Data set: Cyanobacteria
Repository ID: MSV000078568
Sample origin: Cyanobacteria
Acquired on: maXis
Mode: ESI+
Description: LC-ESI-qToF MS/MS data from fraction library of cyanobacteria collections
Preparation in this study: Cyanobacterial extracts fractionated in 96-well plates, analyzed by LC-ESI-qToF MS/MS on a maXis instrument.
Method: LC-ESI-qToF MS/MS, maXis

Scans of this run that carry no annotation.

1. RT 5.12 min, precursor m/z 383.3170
111.084 (97)
166.132 (95)
170.159 (95)
185.081 (88)
207.100 (527)
211.069 (140)
213.010 (90)
222.031 (100)
226.216 (146)
229.075 (258)
251.200 (114)
291.194 (205)
297.182 (100)
309.202 (999)
325.167 (176)
365.315 (125)
381.228 (186)
381.262 (197)

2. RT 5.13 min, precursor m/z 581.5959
207.098 (164)
208.102 (107)
211.064 (95)
229.073 (87)
291.190 (999)
292.194 (807)
293.201 (430)
307.158 (96)
309.201 (345)
310.199 (177)
313.171 (327)
314.175 (79)
325.165 (75)
326.164 (90)
331.189 (76)
343.171 (81)
398.141 (68)
543.366 (69)

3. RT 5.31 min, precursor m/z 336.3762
135.085 (209)
148.957 (169)
165.110 (999)
166.112 (206)
173.123 (189)
194.114 (523)
202.141 (192)
207.098 (506)
220.134 (334)
263.197 (219)
267.105 (206)
276.179 (267)
278.080 (209)
299.013 (196)
307.768 (175)
318.239 (635)
319.249 (294)
334.208 (165)

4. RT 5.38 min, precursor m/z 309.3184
121.060 (64)
149.093 (253)
150.096 (69)
151.071 (47)
165.087 (63)
166.096 (72)
176.153 (48)
177.125 (219)
189.090 (49)
194.128 (112)
206.088 (81)
207.098 (999)
208.100 (140)
235.128 (469)
236.130 (55)
268.226 (64)
291.190 (90)
307.220 (118)

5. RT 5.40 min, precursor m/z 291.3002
152.992 (549)
158.114 (933)
161.133 (450)
174.133 (461)
209.080 (505)
211.066 (505)
211.967 (538)
211.990 (538)
213.116 (527)
214.920 (505)
220.939 (494)
227.092 (878)
229.070 (461)
235.172 (516)
249.102 (505)
289.064 (461)
289.139 (999)
289.205 (812)

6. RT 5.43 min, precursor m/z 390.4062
85.017 (90)
131.084 (86)
149.021 (218)
231.881 (112)
263.088 (97)
277.209 (90)
290.243 (999)
290.365 (93)
291.250 (270)
299.075 (91)
303.156 (86)
310.207 (241)
315.213 (101)
325.175 (88)
325.211 (108)
341.401 (108)
364.140 (97)
367.187 (101)

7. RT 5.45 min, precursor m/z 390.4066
119.088 (94)
145.102 (120)
150.033 (92)
170.932 (94)
239.088 (92)
249.207 (100)
272.790 (96)
276.199 (102)
290.243 (999)
291.188 (138)
291.246 (576)
292.202 (94)
304.218 (108)
309.202 (365)
310.203 (229)
325.136 (106)
349.180 (189)
375.146 (167)

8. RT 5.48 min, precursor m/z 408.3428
91.053 (238)
152.104 (376)
177.161 (208)
182.118 (878)
216.121 (229)
250.226 (229)
252.228 (415)
257.108 (359)
307.156 (216)
308.172 (999)
309.164 (212)
309.195 (839)
331.184 (489)
358.277 (208)
358.787 (277)
363.244 (216)
376.282 (623)
406.265 (407)

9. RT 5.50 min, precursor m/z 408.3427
139.113 (345)
164.105 (370)
166.071 (357)
198.111 (339)
204.024 (339)
239.086 (352)
290.250 (333)
293.200 (352)
307.158 (401)
308.174 (999)
309.195 (820)
310.171 (512)
310.217 (321)
313.176 (500)
321.091 (321)
326.170 (475)
377.288 (364)
406.214 (321)

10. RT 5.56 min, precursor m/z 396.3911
204.892 (711)
205.117 (999)
210.117 (749)
237.135 (788)
237.178 (826)
240.959 (788)
245.108 (749)
269.060 (711)
278.908 (807)
291.162 (711)
296.247 (845)
309.173 (941)
319.218 (960)
337.186 (864)
338.906 (692)
350.141 (864)
363.032 (692)
367.199 (960)

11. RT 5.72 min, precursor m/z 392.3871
107.965 (483)
121.026 (494)
121.099 (593)
125.099 (560)
135.118 (516)
149.020 (702)
170.044 (604)
223.113 (516)
254.151 (494)
277.140 (472)
312.074 (461)
315.157 (439)
316.133 (450)
335.126 (494)
345.218 (483)
358.697 (527)
370.184 (461)
390.260 (999)

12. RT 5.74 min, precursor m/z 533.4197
231.955 (125)
325.033 (116)
337.230 (96)
344.069 (100)
365.167 (98)
402.215 (331)
403.216 (121)
409.120 (98)
416.178 (110)
421.149 (114)
439.483 (114)
488.224 (206)
489.228 (233)
490.229 (104)
502.269 (116)
507.962 (100)
511.921 (100)
531.206 (999)

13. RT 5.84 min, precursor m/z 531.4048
220.068 (222)
245.152 (235)
268.011 (244)
308.094 (217)
331.125 (235)
347.121 (604)
400.199 (271)
400.883 (231)
402.211 (328)
404.141 (346)
414.234 (235)
416.872 (240)
429.229 (795)
433.174 (235)
444.138 (231)
461.207 (226)
487.217 (999)
488.213 (719)

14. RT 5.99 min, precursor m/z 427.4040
226.949 (21)
367.224 (999)
368.229 (317)
369.230 (51)
370.232 (30)
408.246 (23)

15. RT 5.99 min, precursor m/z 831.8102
273.904 (29)
295.150 (29)
307.196 (85)
329.136 (27)
343.210 (46)
367.224 (610)
368.227 (225)
369.234 (66)
379.012 (28)
427.194 (30)
427.245 (999)
428.250 (143)
429.250 (72)
430.244 (27)
437.164 (34)
561.879 (27)
656.935 (36)
699.837 (31)

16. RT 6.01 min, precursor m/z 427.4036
288.921 (20)
307.202 (23)
308.168 (22)
350.101 (47)
367.224 (999)
368.227 (188)
369.231 (21)

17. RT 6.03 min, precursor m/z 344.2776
163.073 (27)
272.195 (83)
273.201 (24)
308.175 (999)
309.178 (179)
310.171 (271)
311.178 (35)

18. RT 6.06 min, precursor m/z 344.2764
56.002 (23)
133.100 (24)
163.073 (50)
173.131 (21)
184.089 (24)
186.885 (22)
187.141 (22)
206.018 (23)
240.233 (23)
243.132 (22)
272.200 (65)
286.199 (26)
290.083 (23)
293.367 (23)
308.173 (999)
309.180 (103)
310.172 (183)
311.172 (65)

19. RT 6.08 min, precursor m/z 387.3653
105.073 (343)
136.034 (268)
207.102 (479)
223.136 (257)
237.215 (245)
250.217 (245)
253.923 (257)
257.106 (343)
265.262 (280)
290.249 (337)
291.180 (263)
308.170 (280)
309.204 (999)
310.210 (622)
325.162 (251)
344.106 (297)
385.292 (382)
385.360 (303)

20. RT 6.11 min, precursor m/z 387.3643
102.992 (312)
177.166 (340)
177.993 (319)
207.100 (694)
218.191 (319)
235.123 (326)
259.166 (382)
290.233 (297)
290.242 (489)
308.233 (347)
309.204 (999)
310.933 (326)
323.216 (297)
352.249 (305)
368.284 (404)
369.174 (361)
372.237 (361)
385.211 (305)

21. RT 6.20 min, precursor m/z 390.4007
139.034 (999)
159.016 (500)
213.939 (432)
221.073 (451)
224.969 (461)
252.230 (423)
253.233 (500)
271.902 (404)
275.194 (749)
290.248 (682)
310.218 (432)
321.028 (471)
344.166 (423)
346.271 (788)
347.267 (528)
349.184 (451)
372.240 (500)
388.227 (894)

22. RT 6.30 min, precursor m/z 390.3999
123.003 (61)
136.033 (64)
139.035 (155)
149.006 (61)
167.041 (62)
270.143 (60)
276.204 (69)
278.116 (62)
290.245 (999)
291.248 (439)
306.940 (65)
310.209 (64)
314.936 (61)
346.271 (71)
372.218 (65)
382.278 (68)
388.263 (107)
388.344 (65)

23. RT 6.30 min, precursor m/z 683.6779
158.964 (625)
199.129 (714)
286.191 (892)
304.261 (767)
310.205 (678)
318.232 (767)
366.832 (803)
390.260 (660)
391.290 (999)
458.428 (678)
478.192 (696)
487.031 (750)
511.352 (642)
533.206 (892)
549.293 (750)
559.784 (767)
667.286 (838)
681.390 (660)

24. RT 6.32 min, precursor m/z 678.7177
133.083 (478)
175.958 (670)
230.105 (521)
235.130 (542)
290.248 (999)
339.220 (468)
377.105 (531)
390.330 (478)
412.862 (425)
419.226 (425)
430.158 (414)
463.272 (393)
481.095 (510)
512.811 (584)
550.189 (531)
635.035 (478)
660.298 (404)
661.465 (510)

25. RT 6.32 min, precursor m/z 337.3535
111.118 (130)
121.062 (165)
149.092 (999)
194.129 (443)
208.104 (111)
222.158 (284)
223.127 (235)
258.276 (172)
259.273 (154)
259.968 (165)
263.096 (130)
263.159 (686)
264.162 (178)
267.263 (111)
292.238 (200)
314.135 (137)
319.221 (356)
335.119 (154)

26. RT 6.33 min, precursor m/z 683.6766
58.942 (671)
137.153 (571)
202.989 (771)
223.057 (757)
226.955 (585)
245.133 (585)
262.171 (599)
291.242 (757)
318.243 (556)
322.671 (571)
336.163 (628)
362.940 (999)
465.176 (599)
552.810 (642)
569.330 (614)
580.164 (556)
642.120 (642)
677.337 (571)

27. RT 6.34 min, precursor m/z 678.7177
165.136 (999)
202.179 (711)
226.952 (796)
243.121 (745)
323.239 (796)
326.244 (728)
333.065 (694)
383.205 (864)
413.267 (847)
456.092 (644)
493.287 (813)
496.186 (830)
515.072 (728)
615.412 (847)
660.385 (678)
661.362 (779)
661.438 (694)
661.482 (711)

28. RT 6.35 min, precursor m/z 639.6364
127.040 (585)
215.085 (585)
226.961 (656)
243.127 (514)
316.071 (813)
326.169 (727)
341.223 (542)
355.116 (599)
359.213 (913)
401.200 (514)
421.298 (628)
437.819 (585)
439.169 (842)
521.172 (528)
553.318 (757)
588.099 (727)
613.045 (999)
624.618 (642)

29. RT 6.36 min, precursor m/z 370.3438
93.071 (286)
95.085 (205)
98.059 (266)
100.077 (262)
107.083 (205)
109.098 (205)
111.067 (213)
116.067 (528)
117.077 (258)
121.100 (999)
135.114 (237)
160.117 (262)
161.133 (213)
164.151 (205)
191.178 (332)
219.173 (323)
301.133 (274)
340.202 (221)

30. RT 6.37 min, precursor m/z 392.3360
120.040 (447)
167.036 (300)
183.871 (312)
194.046 (335)
223.768 (306)
239.097 (288)
257.092 (294)
259.070 (288)
264.055 (317)
288.133 (306)
290.244 (505)
291.249 (411)
307.156 (329)
324.016 (306)
351.153 (282)
387.274 (306)
390.261 (999)
390.378 (282)

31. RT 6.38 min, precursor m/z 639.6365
171.067 (856)
239.098 (619)
287.158 (729)
306.971 (602)
338.136 (761)
363.080 (951)
374.001 (793)
393.194 (745)
419.206 (602)
443.164 (619)
457.036 (999)
507.131 (587)
561.872 (602)
577.387 (619)
579.263 (793)
623.301 (587)
628.763 (602)
637.349 (650)

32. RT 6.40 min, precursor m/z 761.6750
392.195 (999)
393.198 (217)
394.193 (352)
395.194 (65)
396.198 (21)

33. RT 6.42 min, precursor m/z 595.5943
155.068 (999)
158.961 (534)
183.100 (465)
207.100 (465)
226.944 (454)
227.192 (568)
242.092 (534)
243.114 (693)
301.231 (511)
315.151 (658)
347.011 (500)
394.200 (840)
400.893 (477)
442.013 (454)
460.859 (454)
522.153 (545)
559.214 (488)
593.486 (511)

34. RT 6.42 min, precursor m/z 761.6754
392.195 (999)
393.198 (206)
394.191 (296)
394.255 (22)
395.196 (62)

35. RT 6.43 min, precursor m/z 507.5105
227.105 (942)
234.072 (848)
243.128 (848)
299.197 (904)
306.859 (848)
345.134 (735)
375.187 (716)
379.698 (848)
380.400 (999)
390.190 (791)
394.192 (904)
421.217 (716)
424.131 (999)
427.245 (791)
461.154 (773)
462.501 (942)
483.152 (923)
505.353 (961)

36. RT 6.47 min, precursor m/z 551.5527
109.096 (562)
142.063 (624)
170.095 (599)
185.119 (612)
198.996 (612)
199.089 (562)
215.088 (999)
226.143 (699)
227.125 (612)
263.244 (624)
270.984 (687)
304.136 (674)
370.901 (637)
412.243 (587)
425.209 (599)
432.811 (574)
507.220 (574)
519.206 (612)

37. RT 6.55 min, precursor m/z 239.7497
93.066 (280)
134.978 (274)
140.093 (344)
140.157 (331)
154.061 (318)
157.007 (267)
157.090 (318)
165.105 (547)
168.076 (331)
180.985 (305)
203.904 (445)
204.119 (490)
218.083 (337)
218.137 (751)
219.991 (274)
221.114 (280)
225.145 (999)
226.144 (376)

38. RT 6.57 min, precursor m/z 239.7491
143.074 (278)
151.093 (486)
154.108 (444)
155.086 (305)
170.012 (326)
174.078 (388)
182.089 (458)
190.099 (333)
196.099 (298)
198.043 (278)
203.107 (298)
204.112 (999)
211.061 (541)
215.034 (326)
218.132 (666)
225.029 (257)
225.144 (694)
229.077 (396)

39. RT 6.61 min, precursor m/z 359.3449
116.988 (102)
125.024 (94)
155.108 (94)
159.038 (98)
188.079 (94)
200.071 (159)
200.855 (92)
217.079 (319)
217.193 (94)
229.079 (999)
264.912 (98)
288.920 (94)
302.063 (92)
335.209 (108)
339.214 (98)
341.204 (328)
342.207 (96)
357.233 (102)

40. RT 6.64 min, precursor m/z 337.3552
83.061 (74)
98.058 (122)
116.072 (217)
149.097 (68)
165.089 (70)
177.120 (78)
179.099 (84)
207.096 (999)
208.101 (81)
229.135 (90)
249.229 (77)
263.240 (67)
297.052 (75)
297.945 (75)
319.222 (143)
325.075 (68)
332.348 (67)
335.201 (103)

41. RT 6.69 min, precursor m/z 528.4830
124.034 (767)
180.062 (465)
235.096 (430)
262.138 (439)
265.094 (973)
266.102 (439)
278.096 (620)
279.108 (430)
288.921 (612)
359.168 (612)
376.174 (500)
386.266 (474)
388.173 (732)
468.275 (999)
492.874 (439)
510.276 (439)
526.264 (603)
526.362 (465)

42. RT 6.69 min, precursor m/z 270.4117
140.916 (866)
151.112 (799)
187.150 (899)
196.010 (832)
209.092 (882)
215.035 (650)
223.166 (766)
232.140 (999)
248.019 (816)
266.206 (783)

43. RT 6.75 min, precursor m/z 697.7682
226.942 (90)
243.930 (90)
278.204 (100)
350.890 (87)
360.248 (999)
361.256 (239)
362.248 (228)
375.155 (85)
376.216 (85)
400.800 (85)
400.876 (100)
443.158 (85)
524.820 (90)
559.241 (102)
584.680 (98)
617.119 (98)
652.195 (90)
695.462 (85)

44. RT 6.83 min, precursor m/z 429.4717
123.118 (608)
133.084 (587)
142.150 (619)
151.007 (467)
158.968 (500)
160.971 (478)
165.023 (488)
206.050 (565)
207.174 (543)
226.952 (999)
259.127 (467)
267.210 (478)
290.901 (500)
300.920 (521)
347.307 (532)
353.052 (554)
363.819 (662)
364.324 (587)

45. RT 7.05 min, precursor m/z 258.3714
115.980 (438)
120.955 (580)
133.914 (400)
134.975 (400)
141.088 (418)
161.024 (418)
195.202 (609)
197.043 (438)
199.948 (542)
202.007 (400)
215.196 (999)
216.126 (638)
219.105 (533)
225.257 (457)
235.098 (400)
237.110 (504)
256.264 (552)
256.303 (723)

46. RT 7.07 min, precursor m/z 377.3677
108.098 (442)
121.102 (377)
193.006 (336)
223.129 (459)
227.142 (459)
264.927 (344)
265.060 (352)
293.080 (393)
299.163 (401)
300.325 (360)
301.147 (344)
301.337 (377)
301.796 (360)
309.999 (377)
316.167 (434)
320.185 (418)
351.124 (369)
375.248 (999)

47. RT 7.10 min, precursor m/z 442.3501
221.127 (36)
283.796 (32)
286.899 (34)
288.914 (32)
313.135 (37)
317.821 (39)
362.272 (32)
363.205 (33)
369.134 (32)
370.234 (103)
393.912 (36)
405.100 (33)
406.211 (999)
407.213 (309)
408.209 (376)
409.212 (83)
410.484 (34)
439.715 (39)

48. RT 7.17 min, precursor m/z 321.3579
95.082 (179)
178.986 (109)
207.069 (117)
215.946 (106)
229.848 (112)
245.909 (140)
262.247 (134)
269.724 (128)
276.111 (140)
278.328 (117)
280.223 (145)
301.217 (117)
310.723 (142)
319.155 (100)
319.224 (999)

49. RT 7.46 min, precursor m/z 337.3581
121.061 (110)
123.039 (68)
125.017 (48)
193.120 (82)
208.141 (65)
219.140 (48)
222.156 (273)
223.163 (70)
237.145 (91)
251.163 (62)
263.160 (999)
264.163 (183)
265.159 (81)
277.180 (52)
319.225 (103)
320.224 (65)
335.187 (54)
335.212 (64)

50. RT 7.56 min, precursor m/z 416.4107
97.875 (955)
178.967 (825)
337.249 (803)
361.283 (999)
362.302 (955)
414.199 (760)

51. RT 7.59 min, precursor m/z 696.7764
148.003 (84)
236.015 (54)
261.950 (56)
264.132 (55)
286.846 (62)
288.927 (103)
289.925 (61)
320.234 (56)
362.934 (56)
400.280 (999)
401.281 (401)
402.284 (149)
424.892 (90)
429.364 (80)
515.817 (56)
517.138 (60)
599.147 (55)
693.472 (68)

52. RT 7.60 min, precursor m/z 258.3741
123.984 (838)
131.972 (596)
133.104 (660)
156.012 (838)
159.119 (660)
179.052 (677)
188.009 (999)
196.141 (564)
198.203 (660)
201.090 (693)
204.932 (580)
207.871 (612)
218.918 (805)
236.955 (741)
236.982 (660)
240.287 (532)
242.048 (660)
256.320 (677)

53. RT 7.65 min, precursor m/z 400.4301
76.081 (133)
199.070 (98)
246.949 (83)
255.054 (95)
258.069 (117)
275.051 (105)
283.259 (117)
285.185 (114)
289.130 (102)
300.162 (83)
309.188 (112)
314.780 (117)
346.399 (138)
349.171 (83)
396.799 (102)
397.132 (88)
398.266 (999)
398.338 (114)

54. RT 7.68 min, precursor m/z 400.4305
111.039 (77)
175.078 (89)
188.097 (99)
192.958 (83)
213.047 (91)
220.932 (77)
245.017 (79)
262.922 (83)
274.177 (91)
279.079 (89)
283.263 (81)
288.146 (99)
309.161 (81)
311.292 (79)
332.887 (112)
352.179 (106)
398.220 (83)
398.267 (999)

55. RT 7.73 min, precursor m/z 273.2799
110.099 (591)
124.120 (419)
158.959 (387)
211.201 (398)
212.208 (430)
229.215 (934)
230.220 (999)
233.014 (258)
248.236 (881)
271.318 (408)

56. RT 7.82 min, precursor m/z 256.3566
81.919 (796)
137.135 (740)
146.894 (906)
152.865 (740)
157.078 (777)
161.124 (962)
162.935 (925)
172.176 (758)
178.986 (796)
179.103 (888)
184.166 (851)
185.134 (758)
188.979 (777)
198.879 (999)
207.172 (851)
219.178 (722)
225.835 (870)
249.963 (925)

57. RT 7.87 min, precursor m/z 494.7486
226.951 (584)
242.275 (318)
254.273 (348)
255.067 (333)
275.196 (311)
288.920 (999)
289.922 (318)
290.933 (340)
293.089 (289)
306.863 (303)
310.225 (289)
380.260 (429)
399.281 (370)
428.891 (311)
437.256 (333)
452.880 (340)
471.016 (355)
473.170 (318)

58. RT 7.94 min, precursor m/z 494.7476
197.848 (575)
214.024 (599)
221.230 (562)
226.949 (999)
226.988 (549)
273.170 (699)
288.922 (924)
288.971 (687)
294.944 (549)
357.155 (537)
367.681 (624)
418.846 (624)
449.013 (549)
451.166 (637)
454.303 (599)
485.357 (662)
492.997 (599)
493.223 (599)

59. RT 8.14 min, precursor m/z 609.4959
211.134 (657)
224.131 (657)
226.951 (616)
278.158 (684)
288.916 (643)
291.183 (616)
353.265 (780)
485.220 (862)
499.802 (657)
503.246 (671)
521.255 (766)
522.251 (630)
531.235 (684)
536.258 (657)
549.251 (794)
550.258 (999)
551.233 (630)
559.234 (671)

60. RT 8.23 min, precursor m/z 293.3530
139.008 (580)
143.993 (357)
159.964 (366)
160.129 (991)
173.130 (607)
176.011 (357)
182.950 (428)
219.219 (446)
223.113 (419)
225.118 (419)
226.950 (384)
236.190 (348)
266.187 (473)
266.284 (580)
273.219 (508)
291.089 (428)
291.116 (402)
291.192 (999)

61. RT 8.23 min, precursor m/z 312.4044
77.002 (115)
113.094 (93)
143.030 (108)
211.096 (86)
211.203 (86)
232.920 (93)
235.121 (105)
240.929 (127)
253.250 (999)
254.255 (242)
270.228 (88)
270.273 (86)
284.832 (108)
287.879 (93)
290.230 (154)
300.275 (159)
310.130 (88)

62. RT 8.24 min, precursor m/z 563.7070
158.965 (74)
170.056 (36)
220.928 (46)
226.949 (43)
233.151 (38)
258.014 (43)
288.926 (39)
289.918 (73)
291.190 (38)
292.261 (54)
293.243 (999)
294.248 (314)
295.252 (110)
321.934 (40)
428.132 (38)
461.152 (37)
473.394 (41)
518.842 (40)

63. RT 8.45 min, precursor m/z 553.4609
133.984 (430)
154.055 (462)
158.964 (473)
220.931 (505)
269.943 (473)
288.920 (483)
321.202 (451)
330.914 (462)
416.049 (473)
418.882 (999)
419.180 (806)
432.831 (473)
486.861 (505)
505.186 (494)
551.278 (440)
551.333 (655)
551.371 (612)
551.429 (451)

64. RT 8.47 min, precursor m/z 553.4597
133.985 (806)
158.970 (951)
200.950 (822)
288.927 (999)
302.234 (661)
328.952 (999)
340.051 (902)
355.183 (709)
360.891 (935)
418.874 (757)
428.277 (790)
521.324 (854)
528.990 (773)
537.933 (790)
539.503 (918)
550.312 (693)
551.260 (709)
551.586 (951)

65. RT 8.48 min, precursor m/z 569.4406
90.971 (437)
226.952 (887)
362.924 (999)
389.751 (624)
394.851 (550)
430.909 (936)
481.835 (450)
486.880 (587)
516.746 (437)
548.815 (487)
567.315 (350)
567.387 (462)

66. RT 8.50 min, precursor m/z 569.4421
158.969 (624)
226.948 (984)
235.133 (812)
278.893 (562)
301.218 (593)
334.886 (624)
350.888 (749)
362.926 (999)
363.929 (843)
442.786 (719)
498.976 (562)
503.203 (796)
521.807 (890)
524.264 (578)
525.157 (593)
534.874 (562)
538.515 (562)
567.378 (624)

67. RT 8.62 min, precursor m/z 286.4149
60.966 (235)
90.977 (367)
123.027 (313)
140.148 (265)
146.116 (301)
176.984 (211)
185.028 (241)
202.147 (277)
216.954 (247)
220.934 (391)
223.161 (235)
241.139 (235)
244.239 (295)
268.297 (175)
269.293 (235)
284.137 (229)
284.295 (999)
284.331 (415)

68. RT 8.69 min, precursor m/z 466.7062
180.991 (675)
218.828 (580)
226.967 (567)
240.272 (540)
242.247 (553)
247.071 (594)
263.116 (594)
279.921 (634)
327.953 (661)
332.912 (567)
332.945 (594)
351.865 (729)
380.467 (999)
394.200 (634)
418.867 (688)
427.204 (567)
430.168 (702)
432.156 (621)

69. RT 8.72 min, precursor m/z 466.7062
98.060 (999)
158.967 (724)
217.077 (827)
241.025 (689)
262.916 (947)
266.912 (793)
271.102 (879)
282.965 (655)
318.871 (637)
357.087 (637)
375.854 (775)
398.907 (793)
405.383 (879)
424.173 (689)
431.789 (655)
436.112 (706)
442.167 (706)
463.764 (930)

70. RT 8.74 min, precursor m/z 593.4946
218.919 (457)
226.949 (447)
263.120 (447)
455.161 (479)
460.226 (468)
461.228 (712)
473.242 (500)
489.258 (479)
494.560 (638)
505.196 (574)
526.284 (468)
532.231 (510)
533.252 (999)
533.315 (532)
534.251 (797)
540.346 (479)
591.298 (468)
591.585 (457)

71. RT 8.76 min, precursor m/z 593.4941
125.128 (210)
178.114 (231)
216.916 (226)
226.951 (205)
252.875 (194)
265.963 (216)
327.153 (205)
388.864 (231)
398.895 (205)
426.788 (216)
461.233 (216)
469.247 (216)
505.222 (210)
505.258 (210)
506.218 (242)
533.253 (999)
534.253 (347)
590.410 (226)

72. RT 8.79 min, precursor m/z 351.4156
83.968 (267)
90.975 (218)
121.103 (233)
183.206 (247)
188.097 (262)
213.180 (252)
229.055 (204)
257.877 (218)
271.217 (208)
282.898 (199)
296.176 (238)
307.061 (199)
311.295 (252)
313.285 (228)
329.165 (199)
330.165 (204)
333.277 (199)
349.183 (999)

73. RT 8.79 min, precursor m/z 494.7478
107.963 (518)
130.036 (578)
220.940 (445)
224.981 (493)
226.949 (999)
242.276 (493)
270.333 (397)
288.917 (890)
293.180 (662)
374.239 (602)
428.298 (626)
453.214 (457)

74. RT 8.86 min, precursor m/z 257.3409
95.080 (564)
103.075 (728)
111.083 (670)
117.093 (611)
125.095 (635)
131.101 (999)
135.117 (717)
139.115 (635)
145.120 (670)
149.134 (658)
159.039 (599)
159.136 (893)
167.143 (552)
172.100 (541)
224.161 (752)
239.126 (658)
240.152 (576)
255.207 (658)
